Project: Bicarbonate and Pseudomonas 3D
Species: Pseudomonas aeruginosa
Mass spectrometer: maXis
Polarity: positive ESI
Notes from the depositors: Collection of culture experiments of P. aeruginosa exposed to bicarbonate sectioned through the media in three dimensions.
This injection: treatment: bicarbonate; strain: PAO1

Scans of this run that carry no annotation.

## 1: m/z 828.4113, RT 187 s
**>30%** 488.1984
**10-30%** 136.0674 154.0656 216.0836 233.1329 241.0817 242.1445 244.0910 254.1586 324.1361 329.0539 341.1490 341.2209 453.1696 471.1766 484.8442 488.2478 489.2067 489.5355 534.4748 544.8832 552.3231 553.2905 556.2776 587.2670 588.2529 601.3077 607.8375 620.2648 680.8864 682.3654 733.2472 748.8364 766.8943
**<10%** 288.1609 681.3481

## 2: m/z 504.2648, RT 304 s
**>30%** 504.2639
**10-30%** 167.0446 196.0634 278.1434 407.2562 422.2215 440.2551 486.2496 488.3073
**<10%** 210.1148 214.1157 232.0597 251.1569 252.1628 281.1717 304.1656 305.1197 309.0314 406.2339 408.9387 421.2296 424.2580 450.2375 458.2553 460.2892 469.2601 474.3012 478.8271 487.2588 488.1016 488.2509 489.3012 502.2308

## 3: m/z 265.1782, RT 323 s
**>30%** 159.0669
**10-30%** 105.0308 118.9742 130.0626 135.0630 143.0722 144.0822 154.9354 158.9897 159.0406 162.0547 171.0350 171.0766 172.0738 177.9379 182.0959 183.0627 184.0755 185.1286 198.0896 199.0995 209.0692 210.0919 219.1716
**<10%** 131.0436 131.0663 141.0536 158.0562 163.1091 186.0900 196.0802 197.1115 212.1049 220.1998 249.1355 254.8500

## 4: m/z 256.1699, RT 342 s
**>30%** 159.0654 172.0751 184.0745 198.0889 209.0688 256.1684
**10-30%** 80.9064 117.0265 120.0412 121.0298 130.0610 131.0732 145.0549 150.1018 158.0546 159.1101 160.0687 160.0920 169.0745 170.0554 173.0809 182.0941 183.0671 185.0786 186.0886 187.0947 192.0704 193.0663 199.0942 210.0793 212.1020 229.0537 230.9317 241.0324 243.0704 244.0663

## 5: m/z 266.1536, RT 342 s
**>30%** 159.0657 184.0744
**10-30%** 106.0601 107.0451 117.0587 119.0891 123.1163 130.0644 135.0792 146.0622 154.0583 158.0566 165.0928 172.0723 183.0685 184.9962 185.0859 186.1009 196.0776 197.0840 198.0889 199.0946 200.1073 226.0969
**<10%** 87.9518 120.0412 126.0561 148.0751 160.0693 173.0793 200.1371 222.0924 224.1059 234.0931 236.1071 248.1482

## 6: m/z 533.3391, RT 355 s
**>30%** 274.1798 275.1814
**10-30%** 260.1635
**<10%** 103.9477 116.0435 164.8679 169.0468 175.0634 181.0536 190.1330 197.1587 222.8772 226.8865 238.8491 261.1716 272.2605 276.1630 278.9495 293.1662 295.1402 301.9094 326.2114 331.2208 340.9504 343.1131 345.1401 352.1773 353.0993 365.2177 366.1680 397.1347 413.2834 431.2261 433.0608 457.1599 519.0276

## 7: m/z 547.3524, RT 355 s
**>30%** 274.1783 275.1804
**10-30%** 147.8791 148.0556 193.0081 260.1624 269.0981 276.1802 285.1319 286.1818 288.2064 291.1921 335.0521 385.2267 386.6598 408.0106 429.1647 434.1867
**<10%** 164.9139 203.0127 238.1124 239.0888 260.8569 261.1684 263.1639 285.1592 298.1495 309.2271 315.2191 324.9525 333.1664 360.2205 388.1309 416.9242 434.1205 437.0992

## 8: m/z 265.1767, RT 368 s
**>30%** 196.0746 210.0907
**10-30%** 105.9045 145.0514 159.0656 183.0634 184.0740 204.0961 211.0944 263.1768
**<10%** 93.0650 93.0784 105.0307 109.0783 114.9519 130.0622 158.0585 159.0422 160.0717 164.0598 166.0595 169.0752 172.0732 178.0464 179.0771 186.0913 188.0692 192.9832 197.0871 198.0960 199.1061 207.1059 212.1076 237.1104 241.1371 263.2477

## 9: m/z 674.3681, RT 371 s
**>30%** 260.1643
**10-30%** 258.1507 261.1667 437.1942
**<10%** 119.0824 260.2159 262.1716 438.1965

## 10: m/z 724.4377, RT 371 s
**>30%** 437.1935 438.1979
**10-30%** 439.2003 453.1655
**<10%** 119.0847 249.1667 269.2286 307.2343 308.1589 309.1676 310.1786 311.1526 312.1948 313.3217 314.2105 322.1064 323.1169 340.0481 367.1462 399.7098 415.2274 415.7034 437.0244 438.2678 454.8212 522.0889 632.2678 650.7189

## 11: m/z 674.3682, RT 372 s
**>30%** 260.1646 437.1926
**10-30%** 258.1474 261.1670
**<10%** 259.1546 262.1663 438.1947

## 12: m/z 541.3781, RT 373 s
**>30%** 270.1848 272.2011
**10-30%** 271.1881 273.2037

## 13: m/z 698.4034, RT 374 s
**>30%** 284.2014 285.2029 286.1836
**10-30%** 164.9368 268.2553 268.2998 295.1871 437.1931
**<10%** 123.1161 127.0534 189.1147 220.0846 266.0708 271.1923 272.1982 282.1657 282.1958 284.2665 285.1654 288.1971 294.1827 312.2931 328.8374 373.2386 381.0556 426.2541 436.4179 438.0971 438.1965 439.1988 440.1924 470.0551 470.8959 489.1955 585.3153 588.9662

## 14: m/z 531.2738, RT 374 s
**>30%** 270.1853 272.2013 273.2029
**10-30%** 50.9830 119.0848 271.1912 487.1752
**<10%** 136.0789 159.0422 184.0724 191.0001 231.0221 237.0430 245.9609 260.1605 270.2177 274.1991 279.1387 292.1596 292.1970 306.1725 312.0472 312.9327 315.2049 324.9990 336.8628 342.8690 363.2032 363.2525 371.2252 395.0893 419.1391 464.9578 473.2324 475.0892 477.1354

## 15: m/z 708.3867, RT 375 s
**>30%** 437.1945 438.1949
**10-30%** 439.1994
**<10%** 89.0383 122.9795 164.9420 184.0725 233.0843 241.1156 270.1819 280.1261 293.2276 300.9914 323.1955 327.3038 331.1558 393.3135 403.2467 414.8367 416.0886 429.7251 438.2674 438.7508 441.2483 446.1640 453.1779 456.1958 469.1163 495.1402 511.3353 517.1456 524.7312 613.2795 631.4934 649.2089 652.4239

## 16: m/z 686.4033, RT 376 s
**>30%** 270.1842 272.2003
**10-30%** 185.1285 271.1900 273.2041 274.1825 274.2028 285.0749 294.8841 308.1898 330.0751
**<10%** 158.9194 227.1291 237.1502 270.2406 274.2716 275.1644 275.1729 281.1217 309.2376 320.1011 350.2551 387.9038 401.1298 408.2958 414.2012 417.1597 438.1912 443.1251 447.2941 451.2166 454.0712 573.0452 588.0117 621.4137 654.1766

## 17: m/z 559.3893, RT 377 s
**>30%** 272.2013 288.1967
**10-30%** 270.1856 273.2036 289.1960
**<10%** 271.1894 274.2054 300.1929

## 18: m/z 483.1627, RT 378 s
**>30%** 288.1969 289.1991
**10-30%** 173.1340 184.9905 226.9523 241.1586 245.1408 266.9924 272.2014 277.1033 281.1415 313.1296 320.1436 328.0341 349.2475 357.3589 369.2706 377.1620 413.1943 449.1877 480.1501
**<10%** 106.0641 109.0970 163.1521 188.0719 200.9306 236.9023 238.0694 283.1248 284.0990 310.1049 344.1362 348.8501 364.1736 394.2758 406.2177

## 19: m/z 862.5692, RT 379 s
**>30%** 288.1973
**10-30%** 281.1750 289.2003 363.1806
**<10%** 164.9164 217.9489 252.1249 266.0802 280.8418 287.1056 290.1273 290.2006 290.8598 323.2598 359.0218 366.8263 473.1503 483.0293 565.1357 575.3817 577.2975 587.1973 602.0389 603.5713 607.6363 615.0823 629.9656 631.1287 638.9027 642.2029 692.7739 695.2770 704.9281 722.2808 726.2234 762.1398

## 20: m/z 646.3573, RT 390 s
**>30%** 162.0747 282.2776 313.2727
**10-30%** 95.0818 127.0512 144.0607 163.0761 247.0608 283.2846 307.1839 311.1212 314.2776 316.2401 322.2855 349.1959 402.0503 446.1936 450.2691 468.9616
**<10%** 114.9733 124.0842 155.0096 164.9344 173.0206 198.9633 227.2072 244.9085 263.1351 320.1867 328.2973 341.2333 354.2023 365.2180 401.1460 420.2268 429.0704

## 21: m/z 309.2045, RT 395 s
**>30%** 184.0759
**10-30%** 52.0431 79.0486 83.0445 93.9532 118.1149 137.0570 146.0580 147.1163 153.0409 156.0820 158.0613 159.0686 160.0743 162.0547 163.1091 170.0589 172.0723 176.0628 177.0850 183.0661 186.0547 196.0731 198.0881 199.0558 209.0764 210.0949 215.1467 224.1048 224.1314 235.0566 239.1412 242.1075 258.0714 279.0891 309.2045

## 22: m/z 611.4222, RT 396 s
**>30%** 298.2175 314.2109 315.2161
**10-30%** 296.2035 299.2199 336.1923
**<10%** 145.0143 183.1219 204.0395 209.1163 213.1252 216.0984 226.8478 271.0977 272.1493 276.1284 282.2863 291.7049 297.1758 297.2054 300.2231 301.1789 309.1679 314.2620 314.8313 323.1511 331.1826 335.1559 335.2125 336.1266 337.2281 353.1625 354.1537 363.1165 552.4122 591.3524

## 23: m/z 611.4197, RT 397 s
**>30%** 298.2162 314.2123
**10-30%** 268.8212 296.1985 299.2248 315.2160
**<10%** 142.9445 154.1026 183.0008 231.0736 256.1049 265.7339 274.1861 285.1690 286.2072 296.2410 297.2051 298.2527 300.9778 307.1930 309.1643 310.1718 315.0146 315.2531 324.1630 336.2002 340.2902 342.2401 349.1958 357.1488 365.0812 418.9482 489.7544 494.2163 515.0865 574.5215

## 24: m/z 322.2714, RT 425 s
**>30%** 183.0687 210.0902 211.0953
**10-30%** 84.9576 105.0308 115.0564 123.0766 129.0668 154.9403 159.0665 160.0718 172.0740 173.0845 184.0791 185.0833 187.1437 193.0276 196.0737 197.0864 198.0920 199.0966 212.1109 222.0414 222.9902 261.0402 301.1572
**<10%** 121.0998 146.0585 151.0018 179.0613 187.1002 218.1634 224.1028 228.9063 261.1783 264.1292

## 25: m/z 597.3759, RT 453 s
**>30%** 319.2237
**10-30%** 286.1777 301.1406 319.1638 320.2276 595.3790
**<10%** 111.0407 191.1760 195.9827 215.0155 235.2501 241.0693 260.1993 266.0807 269.1471 271.1695 283.3558 284.1695 287.1786 302.1435 303.2303 304.2419 312.1914 316.2010 317.1251 317.2080 321.2042 321.2256 321.2401 322.2549 323.1811 345.2510 375.2114 430.2053 517.3629 549.2907

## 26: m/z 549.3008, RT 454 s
**>30%** 379.1734 380.1743
**10-30%** 121.0616 136.0861 137.0921 187.1492 194.9963 212.1022 233.1117 234.1146 235.2016 251.1258 260.1644 269.1279 270.3195 295.1627 300.0408 301.1383 302.1414 309.2101 314.2076 321.2336 324.2010 336.2253 337.1554 350.2594 353.2493 360.3645 403.2313 404.2418 437.2829 462.6855 503.3218 508.5440 534.3744 547.4435

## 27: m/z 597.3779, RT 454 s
**>30%** 319.2223
**10-30%** 114.0565 150.0556 157.0109 169.1194 185.0882 213.1602 253.8579 263.1096 270.2574 279.1990 280.2363 286.1840 288.2060 291.2299 301.1391 305.0993 313.1655 313.2145 316.9973 317.2097 319.1820 320.1692 320.2289 321.2002 323.1624 332.2279 335.2746 343.2194 350.1069 541.2337 595.3752
**<10%** 215.0857 280.8689 315.1843 340.2173

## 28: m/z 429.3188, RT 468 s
**>30%** 324.3282 429.3192
**10-30%** 95.0352 113.0649 147.0775 196.0326 325.3334 354.3140 381.1679 395.2907
**<10%** 89.0532 97.0965 139.1101 149.0367 167.1036 170.9932 174.0899 186.0925 194.9986 215.0852 253.1326 258.2915 261.2518 280.1292 281.1581 311.2891 312.3070 315.1669 321.2862 325.0992 332.1293 349.0171 368.6787 381.2805 390.2718 427.1983

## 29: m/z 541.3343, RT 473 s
**>30%** 211.1264 301.1392 357.1880 395.2769 541.3351
**10-30%** 98.9170 193.1131 197.1130 211.1661 212.1309 215.0738 222.0827 229.0385 246.1419 257.0729 265.1283 275.1613 279.1223 282.0491 284.3003 286.2980 288.1947 293.2004 297.2443 306.0719 317.2022 333.2735 354.3182 359.1501 377.2010 381.2189 396.2850 418.4479 469.2456 509.2250 523.4163

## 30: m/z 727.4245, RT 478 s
**>30%** 727.4220
**10-30%** 173.1056 184.0782 211.1306 213.0122 217.0962 220.1204 222.1008 297.2001 302.2727 315.1051 325.0319 332.1519 333.1162 333.2359 336.0723 353.2232 377.2555 377.2980 387.2040 390.2885 399.2883 401.2380 409.1525 415.2504 421.2547 429.1120 435.3068 465.2160 471.3283 475.2549 495.2339 517.4855 581.3640 631.3246 667.4786

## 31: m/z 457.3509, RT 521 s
**>30%** 457.3483
**10-30%** 86.0956 97.0634 107.0842 122.0665 124.0754 127.1118 152.0687 181.0966 192.1229 207.1005 229.1590 230.9046 247.1411 249.1764 287.2778 289.2420 289.2893 297.1485 303.2202 334.2852 337.2063 346.3603 355.1758 367.9698 384.1550 397.3135 410.3151 420.1129 455.4706
**<10%** 118.0610 196.1109 205.1883 450.8709 455.1949 455.5088

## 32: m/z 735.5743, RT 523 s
**>30%** 184.0713 379.2825
**10-30%** 380.2849
**<10%** 377.2698 381.2902 409.2976

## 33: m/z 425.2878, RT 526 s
**>30%** 425.2878
**10-30%** 95.0799 116.9748 134.0691 154.0730 314.1629 315.8654 324.3276 338.8104 367.3483
**<10%** 105.0715 137.0966 147.1163 151.0775 153.0655 155.1061 161.0087 165.0901 179.0692 179.1783 199.0053 207.1718 211.1217 221.1474 243.1788 287.1900 301.1329 302.2101 331.2572 386.2693 388.9108 390.3036 395.2121 411.1245 423.1334 423.2965

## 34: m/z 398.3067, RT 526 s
**>30%** 398.3065
**10-30%** 123.1140 159.0669 172.0742 257.8448 296.2944
**<10%** 81.0658 83.0826 106.0642 114.9668 116.0659 133.0858 135.1184 145.0166 152.1176 153.0592 162.0557 162.0749 163.0445 165.1234 165.1719 175.0609 176.0153 176.0625 184.0721 188.0693 189.0793 200.1117 215.1263 241.1774 256.1781 270.1035 303.2408 355.3067 379.3621 396.4579

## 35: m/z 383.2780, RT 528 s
**>30%** 93.0684 105.0655 139.0728 159.0667 172.0753 185.0800 200.1084 202.0680 214.1246 254.1397 290.8737 324.3203 383.2750
**10-30%** 106.0642 109.0960 124.9960 129.0488 132.9873 140.1038 150.1310 158.0587 180.0388 197.1031 217.2073 219.1716 221.1891 223.1595 225.1087 228.1400 262.2074 270.1919 281.1719 305.1929 325.3184 381.3281 381.3666

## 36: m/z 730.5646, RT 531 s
**>30%** 133.0849 184.0735
**10-30%** 89.0558 99.1148 112.1137 131.0684 134.1128 175.0961 177.1082 184.0240 184.1103 191.0744 211.2405 213.0380 293.1131 301.1294 332.7204 333.2971 345.2764 375.2846 376.2171 378.3097 389.3046 391.2807 416.3077 419.2511 420.3326 433.3299 473.3667 475.2888 503.3004 514.9692 590.5354 713.5288 728.3572 730.5718

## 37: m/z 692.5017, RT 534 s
**>30%** 377.2719 692.5023
**10-30%** 106.0889 106.9382 116.0544 164.9218 183.0897 212.1109 239.1999 275.2308 279.1990 281.7190 303.2065 333.2177 335.1436 336.2258 337.1042 339.0963 340.2466 349.2371 365.2236 366.1191 377.1568 377.3069 378.2659 378.3179 381.2969 394.2924 411.2116 421.3403 435.2857 439.2928 444.2688 576.3389 689.4481 690.9294

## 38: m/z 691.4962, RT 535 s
**>30%** 691.4945
**10-30%** 335.2549 376.2866
**<10%** 85.0968 189.0164 200.0920 221.1329 249.1857 267.1187 281.2652 282.8476 301.1157 315.0958 317.1385 319.2234 335.1251 335.2798 340.2571 343.1012 350.2851 357.1902 359.2744 363.2869 363.3248 365.0128 369.2825 371.2561 374.7150 377.3593 416.1496 425.3357 450.2462 450.4613 583.4658 591.5553 659.0618

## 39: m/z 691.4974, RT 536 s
**>30%** 691.4956
**10-30%** 107.0861 188.1019 190.9424 227.0992 295.2153 298.1324 309.2096 321.2024 338.2288 348.1118 357.2425 369.2708 377.2471 378.3062 387.2870 405.2889 407.3123 423.2759 623.4619
**<10%** 184.0683 269.1210 298.9361 301.1742 331.2715 362.2266 365.2481 375.2806 377.2728 379.2646 390.2603 576.1328 607.4355 609.5684 623.3824 677.1929

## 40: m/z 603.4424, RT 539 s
**>30%** 603.4465
**10-30%** 110.0209 125.0537 203.0354 224.0183 237.1472 249.1543 295.1540 309.1817 318.2900 319.2612 321.2352 325.2142 329.2451 332.2637 335.2560 339.3045 375.2769 601.5280
**<10%** 137.1315 161.0591 162.9720 185.0772 231.1491 263.1995 264.8662 274.1762 284.2868 288.1981 290.1925 291.2262 295.1951 352.1924 391.3293 463.3393 491.0441
